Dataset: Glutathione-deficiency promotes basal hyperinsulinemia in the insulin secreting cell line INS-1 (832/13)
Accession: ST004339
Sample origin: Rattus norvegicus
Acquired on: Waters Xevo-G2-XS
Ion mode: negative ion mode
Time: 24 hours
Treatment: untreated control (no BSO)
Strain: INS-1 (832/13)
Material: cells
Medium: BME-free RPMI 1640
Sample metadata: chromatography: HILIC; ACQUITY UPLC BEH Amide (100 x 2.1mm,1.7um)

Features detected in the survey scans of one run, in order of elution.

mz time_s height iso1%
256.962 119 1.3e4 -
498.288 120 4.0e4 26
531.272 120 3.7e4 -
214.071 120 2.4e4 -
535.302 120 7.1e3 -
511.300 120 2.8e4 -
131.070 121 6.6e3 -
137.082 122 8.7e3 -
265.146 122 6.7e3 -
512.304 122 6.0e3 25
799.550 123 7.8e3 -
849.573 123 7.5e3 -
509.517 123 5.9e3 -
228.159 124 9.6e3 -
165.073 124 1.7e4 -
137.985 125 1.1e4 -
235.074 125 1.6e4 13
262.084 125 8.3e3 -
507.272 125 5.7e4 22
266.104 125 9.1e3 -
173.117 126 7.9e3 -
392.287 126 6.4e3 -
132.080 126 9.0e3 15
505.256 126 9.4e3 30
219.042 126 6.9e3 -
495.271 126 6.2e3 34
266.107 127 9.6e3 -
391.285 127 2.6e4 -
189.052 127 5.9e3 -
189.050 127 5.9e3 -
483.271 128 8.0e4 19
276.065 128 5.6e4 11
277.066 128 5.7e3 -
213.077 128 6.3e4 -
789.532 129 1.1e4 -
814.561 129 7.6e3 -
204.050 129 6.5e3 -
242.174 129 4.6e4 12
479.239 129 5.7e3 -
481.256 129 5.0e4 22
254.905 129 6.3e3 -
158.060 130 1.2e4 -
227.090 130 1.8e4 -
260.069 131 1.2e4 -
203.030 131 1.2e4 -
904.604 131 9.4e3 57
918.617 131 7.8e3 56
906.619 132 9.7e3 -
810.567 132 6.0e3 52
890.594 132 4.2e4 48
876.577 132 3.2e4 51
920.633 132 7.5e3 52
772.528 132 6.7e4 53
878.592 132 4.5e4 44
928.607 132 1.3e4 53
874.562 132 6.6e3 73
833.597 132 5.8e3 -
892.606 133 5.6e4 48
894.618 133 3.4e4 42
880.606 133 2.9e4 43
930.621 133 8.7e3 53
888.582 133 6.5e3 61
774.537 133 6.0e4 40
820.585 133 3.8e4 42
806.570 133 3.2e4 40
808.582 133 1.6e4 42
147.065 133 1.3e4 -
236.989 133 1.4e4 -
217.001 133 1.1e4 -
849.567 133 8.3e3 -
926.597 133 6.6e3 -
848.549 134 8.7e3 -
862.564 134 8.4e3 60
779.551 134 7.6e3 -
719.465 134 1.3e4 -
779.546 134 7.9e3 -
721.482 134 5.1e4 -
780.555 134 4.4e4 40
824.548 134 3.1e4 42
170.995 134 9.9e3 -
200.129 134 9.2e3 -
170.081 134 9.0e3 -
922.585 134 7.1e3 52
838.561 135 4.3e4 48
695.464 135 2.6e4 44
720.488 135 1.6e4 -
766.818 135 1.2e4 -
823.560 135 1.0e4 -
797.588 135 7.6e3 -
840.872 135 6.2e3 -
908.572 135 5.4e3 -
836.546 135 6.8e3 46
858.617 135 5.6e3 43
214.913 135 5.5e3 -
725.514 136 2.7e4 -
784.586 136 1.8e4 37
812.545 136 2.2e4 48
752.526 136 1.6e4 44
798.531 136 1.2e4 -
822.570 136 7.4e3 -
814.558 136 4.1e4 38
786.511 136 2.4e4 44
754.539 136 1.6e4 -
847.601 136 1.1e4 -
799.550 136 9.0e3 -
313.238 136 8.8e3 20
693.449 136 7.1e3 56
756.555 136 3.7e4 40
800.546 136 2.8e4 46
726.514 136 2.4e4 41
236.993 136 1.6e4 -
898.582 136 5.4e3 60
697.479 137 3.4e4 72
699.496 137 4.6e4 -
760.495 137 3.6e4 43
758.568 137 2.5e4 -
753.470 137 9.2e3 -
740.521 137 4.3e4 37
728.522 137 2.9e4 37
529.276 137 1.1e4 47
256.233 137 9.2e3 -
685.482 137 5.8e3 -
480.313 137 5.5e3 -
714.506 138 6.7e4 36
736.493 138 4.6e4 41
673.479 138 2.3e4 33
669.449 138 1.1e4 61
755.484 138 8.4e3 -
872.557 138 8.2e3 55
480.306 138 5.9e3 -
900.591 138 5.1e3 -
671.466 138 5.5e4 53
345.086 138 1.2e4 -
232.076 138 9.2e3 -
872.567 138 8.4e3 54
730.539 138 5.6e4 37
700.497 138 3.6e4 35
773.546 138 1.2e4 -
790.846 138 1.1e4 -
419.255 138 6.2e3 21
858.545 138 5.3e3 55
645.449 139 2.7e4 33
727.452 139 1.2e4 -
716.795 139 8.0e3 -
713.441 139 7.9e3 -
667.432 139 7.7e3 41
704.466 139 7.3e3 50
556.303 139 6.2e3 -
734.480 139 5.8e3 54
702.508 139 2.1e4 37
265.049 139 1.5e4 -
643.435 139 1.1e4 50
688.493 140 6.2e4 31
341.269 140 1.1e4 24
235.077 140 3.5e4 9
552.272 140 1.5e4 34
690.506 141 2.5e4 34
712.491 141 9.1e3 -
554.286 141 7.1e3 39
686.481 141 6.8e3 -
751.533 141 9.3e3 -
721.483 141 6.0e3 -
530.286 141 5.8e3 -
528.272 142 4.0e4 -
736.511 142 1.4e4 45
662.476 142 9.7e3 39
231.976 142 5.8e3 -
191.972 143 8.7e3 -
256.958 143 1.6e4 -
173.957 143 5.4e3 -
232.925 143 3.4e4 -
237.990 143 6.8e3 -
126.001 144 4.4e4 -
169.990 144 1.3e4 -
222.977 144 5.7e3 -
119.015 144 1.8e4 -
251.994 144 8.6e3 -
154.946 144 6.5e4 -
196.993 144 3.0e4 14
94.979 145 7.2e4 -
172.957 145 5.8e4 -
178.982 145 9.0e3 -
76.969 145 2.5e4 -
141.016 145 1.3e4 -
214.913 145 8.7e3 -
314.925 145 6.4e3 -
228.159 145 6.3e3 -
203.023 146 7.8e3 -
256.237 146 7.7e3 -
194.049 147 7.1e3 -
236.989 147 2.3e4 -
201.025 147 4.9e4 -
222.974 147 6.6e3 21
236.993 148 2.3e4 -
176.973 149 8.0e3 -
107.035 150 2.6e4 -
202.024 150 9.0e3 -
217.001 150 1.6e4 -
748.532 150 5.6e3 -
209.044 151 1.6e4 -
156.027 151 6.8e3 -
642.484 151 6.2e3 -
92.024 151 5.2e3 -
134.314 151 2.8e4 -
614.455 151 1.3e4 -
187.009 151 1.1e4 -
934.583 151 1.0e4 -
222.974 151 6.3e3 25
746.555 152 6.2e3 -
252.091 152 2.8e4 -
243.061 152 1.3e4 -
251.088 152 1.2e4 -
761.579 152 8.8e3 -
713.560 152 7.7e3 -
759.566 152 1.8e4 46
235.077 152 9.7e3 -
566.382 152 5.8e3 34
935.589 152 5.6e3 -
288.101 153 2.4e4 -
747.562 153 7.6e3 -
616.468 153 6.3e3 35
936.595 154 7.7e3 47
492.345 154 3.5e4 24
910.581 154 2.4e4 47
908.567 154 1.7e4 -
139.063 154 9.1e3 -
248.079 154 7.1e3 -
290.064 154 6.4e3 -
279.036 155 9.1e3 -
287.066 155 9.0e3 -
687.541 155 3.5e4 34
790.541 155 6.2e3 -
418.308 155 5.4e3 -
266.802 155 5.2e3 -
509.285 156 1.1e4 30
490.328 156 1.1e4 29
268.799 156 8.8e3 -
270.797 156 5.6e3 -
735.522 156 4.4e4 40
248.973 156 1.4e4 -
763.551 156 5.4e3 -
794.545 156 1.5e4 42
542.335 156 1.1e4 32
820.562 156 7.8e3 49
478.329 156 6.9e3 -
146.865 156 6.2e3 -
742.537 156 6.0e3 -
540.320 156 5.8e3 39
768.526 156 5.6e3 38
844.559 156 5.5e3 50
950.579 157 2.4e4 50
794.553 157 1.6e4 40
709.504 157 1.0e4 38
792.539 157 9.8e3 -
816.530 157 7.5e3 50
155.910 157 6.9e3 -
119.042 157 6.8e3 -
144.869 157 6.0e3 -
157.907 157 5.8e3 -
818.548 157 5.2e3 -
659.514 157 1.4e4 34
140.046 157 1.4e4 -
248.970 157 1.4e4 -
92.926 157 9.5e3 -
161.841 157 7.7e3 -
248.079 157 5.7e3 25
952.592 158 2.0e4 -
94.924 158 8.3e3 -
159.844 158 8.2e3 -
249.125 158 6.5e3 -
954.605 158 6.4e3 48
515.307 158 5.3e3 -
928.593 158 2.4e4 44
926.577 158 3.5e4 46
137.986 159 3.2e4 -
924.562 159 2.8e4 51
166.017 159 2.6e4 -
497.166 159 2.3e4 24
953.595 159 8.8e3 -
581.309 159 5.2e3 -
514.305 159 2.0e4 -
516.304 159 7.3e3 30
304.063 159 1.8e4 -
248.973 159 1.3e4 -
178.841 159 6.7e3 -
313.095 160 4.9e4 -
310.092 160 3.8e4 -
409.304 160 8.3e3 30
309.089 160 8.0e3 -
266.996 160 7.3e3 -
302.064 160 6.1e4 12
227.090 160 2.1e4 -
192.066 160 1.6e4 16
242.962 160 1.0e4 -
199.952 160 9.3e3 -
148.076 160 7.5e3 -
276.978 160 7.2e3 -
555.272 160 4.5e4 -
313.238 160 1.1e4 21
416.071 160 9.5e3 -
415.070 160 7.3e3 -
922.548 160 6.2e3 -
206.082 160 5.7e3 -
252.940 161 8.0e3 21
531.273 161 2.0e4 -
134.893 161 5.3e3 -
498.288 162 3.5e4 28
632.346 162 6.6e3 41
398.103 162 1.9e4 -
900.562 162 1.6e4 49
533.292 162 1.1e4 -
630.333 162 8.3e3 36
632.340 162 7.0e3 39
276.930 162 6.8e3 -
511.301 163 1.5e4 27
522.269 163 5.4e3 -
608.336 163 7.6e3 36
792.535 163 5.9e3 -
383.289 163 8.9e3 22
898.548 163 7.5e3 -
266.104 163 5.3e3 -
348.064 164 7.7e3 -
346.068 164 2.2e4 -
534.355 164 2.2e4 29
465.317 164 1.9e4 -
586.352 164 1.1e4 35
597.253 164 7.4e3 33
552.308 165 6.0e4 26
602.301 165 5.8e4 28
604.309 165 4.5e4 28
584.347 165 2.2e4 32
606.326 165 2.1e4 31
469.140 165 1.1e4 -
235.074 165 1.3e4 14
242.962 165 9.0e3 -
520.255 165 5.3e3 -
450.298 165 1.0e4 28
555.325 165 1.0e4 -
483.274 166 5.8e4 20
311.168 166 1.4e4 -
658.419 166 1.1e4 39
483.270 166 5.8e4 20
582.323 166 2.1e4 -
262.088 166 8.3e3 -
528.540 166 8.0e3 -
713.559 166 5.2e3 44
508.569 166 1.3e4 -
303.232 166 7.6e3 -
332.059 167 1.2e4 19
251.078 167 1.3e4 17
583.327 167 6.4e3 -
482.259 167 6.1e3 -
558.567 167 1.9e4 -
283.263 167 1.6e4 -
894.560 167 7.5e3 -
307.111 168 7.5e3 -
685.530 168 1.9e4 40
687.543 168 1.3e4 38
737.532 168 1.3e4 41
616.285 168 5.2e3 -
556.555 168 3.5e4 -
893.555 168 1.4e4 -
735.520 168 1.4e4 -
556.746 168 6.4e3 -
576.286 168 6.3e3 39
614.276 168 5.3e3 -
506.552 169 3.1e4 10
281.247 169 2.1e4 18
242.962 169 1.1e4 -
506.737 169 8.3e3 -
896.568 169 5.4e3 -
262.084 169 8.1e3 -
908.542 170 2.2e4 -
494.325 170 2.2e4 28
895.568 170 1.1e4 -
373.101 170 8.0e3 26
348.068 170 6.3e3 -
614.269 170 5.6e3 42
544.316 170 2.6e4 27
867.540 170 1.8e4 51
376.080 170 1.8e4 18
288.101 170 6.3e3 -
542.302 170 1.3e4 29
747.501 170 6.1e3 -
935.567 170 5.8e3 65
806.497 170 8.6e3 49
897.558 170 6.3e3 -
909.552 171 6.2e4 45
907.537 171 4.1e4 -
883.838 171 3.9e4 5
836.544 171 3.8e4 36
869.551 171 2.9e4 48
285.123 171 1.4e4 -
832.512 171 1.4e4 -
492.311 171 1.4e4 28
808.514 171 1.3e4 46
843.537 171 9.9e3 60
534.305 171 7.6e3 -
884.081 171 7.5e3 -
810.529 171 1.7e4 47
